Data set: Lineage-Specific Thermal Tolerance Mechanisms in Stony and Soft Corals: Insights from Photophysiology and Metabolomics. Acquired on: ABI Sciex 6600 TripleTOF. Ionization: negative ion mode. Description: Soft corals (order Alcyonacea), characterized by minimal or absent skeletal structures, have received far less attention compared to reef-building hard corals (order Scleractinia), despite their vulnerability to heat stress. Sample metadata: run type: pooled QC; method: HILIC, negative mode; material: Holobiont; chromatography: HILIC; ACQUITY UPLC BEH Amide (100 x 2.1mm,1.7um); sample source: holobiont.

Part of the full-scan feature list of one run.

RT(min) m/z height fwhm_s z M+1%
6.04 732.979 7.8e3 7 - -
6.05 810.882 2.4e4 3 - -
6.05 227.064 1.5e4 7 - -
6.05 724.912 7.4e3 2 - -
6.05 552.998 5.7e3 3 - -
6.05 893.881 5.6e3 6 - -
6.05 683.914 4.2e3 2 - -
6.06 540.912 3.6e4 3 - -
6.06 728.881 2.5e4 2 - -
6.06 662.908 1.9e4 3 - -
6.06 768.869 1.0e4 2 1 43
6.06 834.843 1.0e4 2 - -
6.06 752.841 8.4e3 2 - -
6.06 413.052 6.7e3 4 - -
6.06 486.972 5.3e3 13 - -
6.06 391.071 4.3e3 4 - -
6.06 452.982 4.2e3 8 - -
6.06 309.067 3.6e3 4 - -
6.07 474.940 4.1e4 4 1 7
6.07 580.904 2.2e4 3 - -
6.07 564.873 2.1e4 3 - -
6.07 646.875 1.9e4 4 - -
6.07 670.838 1.0e4 3 - -
6.07 686.869 9.9e3 2 - -
6.07 604.865 9.3e3 3 - -
6.07 249.046 6.9e3 3 - -
6.07 331.050 6.3e3 5 - -
6.07 710.829 5.0e3 2 - -
6.07 776.800 4.5e3 2 - -
6.07 495.054 4.0e3 4 - -
6.07 287.976 3.7e3 4 - -
6.07 338.998 3.0e3 6 - -
6.07 519.015 2.9e3 4 - -
6.07 444.963 2.4e3 3 - -
6.07 898.802 2.2e3 3 - -
6.08 310.935 3.9e4 4 1 6
6.08 392.937 3.7e4 4 1 6
6.08 376.906 3.1e4 4 - -
6.08 458.909 2.8e4 4 - -
6.08 164.978 1.9e4 5 - -
6.08 498.901 1.8e4 3 - -
6.08 482.870 1.7e4 3 - -
6.08 588.835 1.3e4 2 - -
6.08 506.830 1.2e4 4 - -
6.08 824.725 9.4e3 2 - -
6.08 522.862 8.6e3 3 - -
6.08 546.825 7.2e3 4 - -
6.08 840.754 5.9e3 2 - -
6.08 299.006 5.2e3 5 - -
6.08 882.770 4.7e3 2 - -
6.08 694.798 4.7e3 3 - -
6.08 470.996 3.9e3 6 - -
6.08 1094.701 3.0e3 2 - -
6.08 404.968 2.5e3 4 - -
6.09 294.903 3.6e4 4 - -
6.09 228.932 3.4e4 4 - -
6.09 400.867 2.7e4 4 1 4
6.09 334.896 2.1e4 4 - -
6.09 416.898 1.9e4 4 - -
6.09 612.795 1.5e4 3 - -
6.09 440.860 1.4e4 3 - -
6.09 460.974 4.3e3 4 - -
6.09 437.013 4.0e3 4 - -
6.09 652.789 3.7e3 3 - -
6.09 371.041 3.5e3 4 - -
6.09 347.886 3.1e3 2 - -
6.09 323.021 2.9e3 4 - -
6.09 256.995 2.5e3 5 - -
6.09 436.920 2.4e3 4 - -
6.09 306.989 2.3e3 6 - -
6.09 176.983 2.2e3 5 - -
6.10 289.038 5.0e3 5 - -
6.10 355.011 4.9e3 4 - -
6.10 378.881 4.1e3 2 - -
6.10 272.921 4.0e3 4 - -
6.10 418.963 2.4e3 4 - -
6.10 162.960 2.2e3 4 - -
6.11 167.043 2.3e4 9 1 7
6.11 122.967 8.5e3 6 - -
6.11 273.007 7.3e3 6 1 6
6.11 207.036 6.8e3 6 - -
6.11 240.964 4.5e3 9 - -
6.11 313.000 4.4e3 5 - -
6.11 378.971 3.5e3 5 - -
6.11 166.957 3.2e3 6 - -
6.11 100.985 3.0e3 8 - -
6.11 322.967 2.8e3 6 - -
6.11 280.956 2.6e3 4 - -
6.11 395.002 2.6e3 4 - -
6.11 264.978 2.3e3 5 - -
6.12 198.954 2.2e3 12 - -
6.13 222.915 2.7e3 8 - -
6.13 264.925 2.4e3 8 - -
6.15 211.029 3.0e3 20 - -
6.15 109.040 2.7e3 12 - -
6.16 127.051 1.8e4 12 1 6
6.16 194.905 2.3e3 8 - -
6.17 719.225 3.0e4 4 1 33
6.17 865.294 2.8e4 3 1 36
6.17 782.220 1.5e4 3 1 24
6.17 230.039 1.2e4 12 1 7
6.17 779.245 5.6e3 4 1 28
6.17 117.019 4.8e3 4 - -
6.17 851.278 2.9e3 3 1 30
6.17 572.338 2.2e3 7 - -
6.18 388.075 2.6e3 4 - -
6.18 590.295 2.5e3 5 1 30
6.20 294.075 2.7e3 5 - -
6.21 244.166 4.9e3 7 1 15
6.21 202.071 3.3e3 5 1 11
6.21 275.124 3.2e3 3 - -
6.22 313.112 2.1e4 10 1 14
6.22 203.103 3.6e3 10 1 10
6.22 272.086 3.5e3 10 - -
6.24 310.151 1.5e4 5 1 14
6.24 236.114 1.3e4 5 1 10
6.24 165.040 7.5e3 5 - -
6.24 312.129 6.2e3 4 - -
6.25 173.056 6.1e3 4 - -
6.25 258.145 4.6e3 4 1 18
6.26 299.097 9.8e3 6 1 9
6.26 446.150 4.1e3 8 1 25
6.26 104.035 2.4e3 18 - -
6.27 489.182 3.8e3 5 1 20
6.29 242.080 6.4e3 4 - -
6.29 316.116 5.9e3 4 1 10
6.29 171.006 5.0e3 4 - -
6.30 598.319 3.6e3 3 - -
6.30 318.096 2.3e3 4 - -
6.30 401.120 2.2e3 4 - -
6.31 449.215 2.5e3 4 1 24
6.33 473.161 2.1e4 8 1 17
6.33 341.109 1.4e4 10 1 14
6.33 506.153 2.5e3 9 1 19
6.34 404.104 3.7e4 5 1 14
6.34 488.167 2.5e4 3 1 23
6.34 267.011 1.3e4 11 1 10
6.34 609.188 4.0e3 3 - -
6.34 377.085 3.6e3 4 1 16
6.34 314.096 2.5e3 4 - -
6.34 691.211 2.2e3 3 - -
6.35 168.027 5.7e3 5 - -
6.35 514.299 2.2e3 4 - -
6.35 471.134 2.2e3 3 - -
6.36 556.163 1.5e4 3 1 18
6.36 128.035 1.5e4 6 1 5
6.36 102.056 7.5e3 6 - -
6.36 529.158 3.9e3 4 - -
6.36 600.336 3.7e3 9 - -
6.36 383.108 2.4e3 20 - -
6.36 228.037 2.3e3 6 1 25
6.36 244.014 2.1e3 6 - -
6.36 970.476 2.1e3 3 - -
6.37 214.048 1.7e4 4 1 6
6.38 161.045 9.8e3 9 - -
6.38 241.012 8.0e3 3 - -
6.38 325.125 3.1e3 5 - -
6.38 367.106 2.5e3 5 - -
6.39 239.077 3.4e4 5 1 9
6.39 131.046 7.8e3 15 - -
6.39 359.119 3.3e3 4 - -
6.39 261.055 2.8e3 5 - -
6.39 278.982 2.3e3 5 - -
6.40 280.103 1.6e4 3 1 11
6.40 473.272 4.3e3 5 1 27
6.40 487.287 2.2e3 7 1 22
6.41 617.307 2.0e4 4 1 36
6.41 444.174 3.0e3 3 - -
6.43 287.124 5.7e3 3 - -
6.43 430.230 5.5e3 4 1 19
6.43 331.114 4.8e3 3 1 19
6.43 415.230 2.4e3 9 - -
6.45 341.108 7.3e3 4 - -
6.45 401.128 5.1e3 4 - -
6.48 60.017 2.8e3 242 - -
6.49 273.037 2.4e3 4 - -
6.49 132.030 9.3e3 8 1 4
6.49 372.224 6.4e3 6 - -
6.49 711.404 3.1e3 3 1 29
6.49 1039.495 2.7e3 3 1 46
6.52 529.274 3.3e3 4 1 27
6.52 490.190 2.2e3 3 1 23
6.53 625.256 4.8e3 4 1 23
6.53 544.308 3.0e3 5 - -
6.53 119.017 2.5e3 43 - -
6.57 558.324 3.9e3 4 1 27
6.62 359.168 1.2e4 5 1 14
6.63 240.870 2.6e3 7 - -
6.64 61.989 1.4e4 42 - -
6.64 345.177 3.0e3 4 - -
6.64 416.249 2.4e3 4 - -
6.65 489.265 3.1e3 4 - -
6.65 473.272 2.9e3 4 - -
6.65 274.105 2.7e3 3 - -
6.65 588.334 2.4e3 4 - -
6.66 186.040 4.2e4 4 1 10
6.66 231.098 2.1e4 4 1 10
6.66 245.114 1.7e4 3 1 11
6.66 305.135 8.7e3 3 1 13
6.66 327.105 4.5e3 3 - -
